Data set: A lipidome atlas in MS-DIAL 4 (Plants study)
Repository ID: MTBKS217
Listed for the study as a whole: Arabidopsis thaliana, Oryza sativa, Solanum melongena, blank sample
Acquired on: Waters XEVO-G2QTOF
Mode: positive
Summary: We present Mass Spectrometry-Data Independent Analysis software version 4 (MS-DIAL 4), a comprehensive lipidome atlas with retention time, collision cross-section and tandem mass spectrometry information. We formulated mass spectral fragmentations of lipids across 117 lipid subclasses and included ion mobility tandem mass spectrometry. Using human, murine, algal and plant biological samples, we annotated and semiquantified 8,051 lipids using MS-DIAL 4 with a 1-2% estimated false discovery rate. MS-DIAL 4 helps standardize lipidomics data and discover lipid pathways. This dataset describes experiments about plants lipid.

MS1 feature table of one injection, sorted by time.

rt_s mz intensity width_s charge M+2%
273 786.5985 3.8e5 10 1 15
273 896.6697 7.9e3 6 1 -
275 798.6078 2.7e4 10 1 15
275 803.5647 3.7e3 6 - -
277 632.5237 1.6e5 9 1 10
277 744.5522 9.2e4 9 1 12
277 812.6133 2.3e4 14 - -
277 814.6287 1.6e4 9 1 -
277 967.5483 3.9e3 14 - -
277 748.5917 2.8e3 10 1 -
280 828.6530 1.0e4 8 - -
280 824.6261 7.9e3 10 1 -
280 597.4930 3.2e3 12 - -
282 774.6064 8.6e4 6 1 -
282 421.4394 3.4e3 16 - -
284 391.2833 7.8e3 63 - -
286 907.5200 1.4e5 7 1 41
286 905.5774 8.3e3 12 1 -
286 569.4324 5.2e3 18 - -
286 568.4257 4.6e3 9 - -
288 776.6141 3.5e4 9 1 -
288 770.5671 7.9e3 9 1 16
288 802.6372 4.1e3 10 - -
289 608.5238 2.5e5 8 1 10
289 649.5492 8.8e3 10 - -
289 613.4772 8.4e3 14 - -
289 527.4798 3.7e3 10 1 -
291 816.6530 7.4e4 8 1 -
291 788.6139 4.7e4 8 1 13
291 591.4973 1.0e4 8 1 -
291 800.6205 8.6e3 10 1 -
291 654.5989 2.9e3 8 - -
293 842.6695 2.0e5 8 1 17
293 634.5394 1.3e5 10 1 11
293 573.4865 1.0e4 8 1 -
293 675.5661 6.2e3 7 - -
293 864.6521 4.8e3 8 1 -
296 617.5114 5.2e3 8 1 -
296 639.4939 4.4e3 6 1 -
296 486.4509 3.4e3 7 - -
298 891.5235 5.6e4 5 1 36
298 451.3566 7.4e3 7 - -
298 778.6333 5.4e3 7 - -
298 599.5013 5.3e3 7 1 -
298 452.3606 4.7e3 5 - -
298 904.5659 3.5e3 12 1 -
298 896.6648 2.9e3 10 - -
299 890.5185 1.2e4 6 - -
300 826.6755 4.3e3 5 1 -
301 660.5561 6.3e3 8 1 -
302 552.4967 3.3e3 4 - -
302 814.6297 1.0e4 8 1 -
302 533.4574 8.0e3 4 1 -
302 810.5964 5.7e3 5 1 -
302 550.4833 5.2e3 3 1 -
303 463.4137 4.4e3 3 - -
303 852.6468 3.4e3 10 - -
303 622.5431 3.3e3 4 - -
304 772.5833 1.5e4 6 1 14
306 663.4524 5.1e4 6 1 -
306 680.4788 3.6e4 6 1 11
306 856.6855 1.2e4 6 1 -
306 830.6700 8.5e3 7 - -
306 909.5331 6.1e3 12 1 48
306 903.5588 5.3e3 7 - -
306 1022.5994 3.9e3 8 1 -
306 762.6348 2.8e3 5 - -
308 610.5390 2.0e5 7 1 9
308 615.4944 1.2e4 7 - -
308 651.5638 6.0e3 9 - -
308 313.2741 5.4e3 9 - -
308 337.2749 3.4e3 9 - -
308 631.4710 2.9e3 7 - -
309 535.4699 2.6e4 9 1 -
309 996.7128 9.8e3 6 1 27
309 925.5294 3.6e3 8 1 45
311 885.5514 1.3e5 6 1 23
311 636.5542 4.8e4 6 1 12
311 575.5019 1.8e4 6 1 -
311 826.6726 8.7e3 6 1 -
313 654.6012 6.7e3 9 - -
313 840.6535 3.1e3 11 - -
316 893.5416 1.7e6 10 1 36
316 894.4366 3.1e4 8 - -
316 895.6326 1.7e4 8 - -
316 893.9200 1.4e4 5 - -
316 894.6345 1.4e4 5 - -
316 895.8938 9.2e3 6 - -
316 894.6914 7.0e3 14 - -
316 1340.3099 4.4e3 5 2 -
316 893.8669 3.8e3 6 - -
316 680.6183 3.7e3 13 - -
316 798.6077 3.4e3 12 - -
318 892.5344 1.4e5 8 - -
319 937.5341 8.4e3 10 1 49
319 907.5213 8.3e3 10 1 -
319 570.4411 7.0e3 8 1 -
319 891.5277 4.4e3 10 - -
319 951.5961 3.5e3 12 - -
319 812.6195 3.5e3 11 1 -
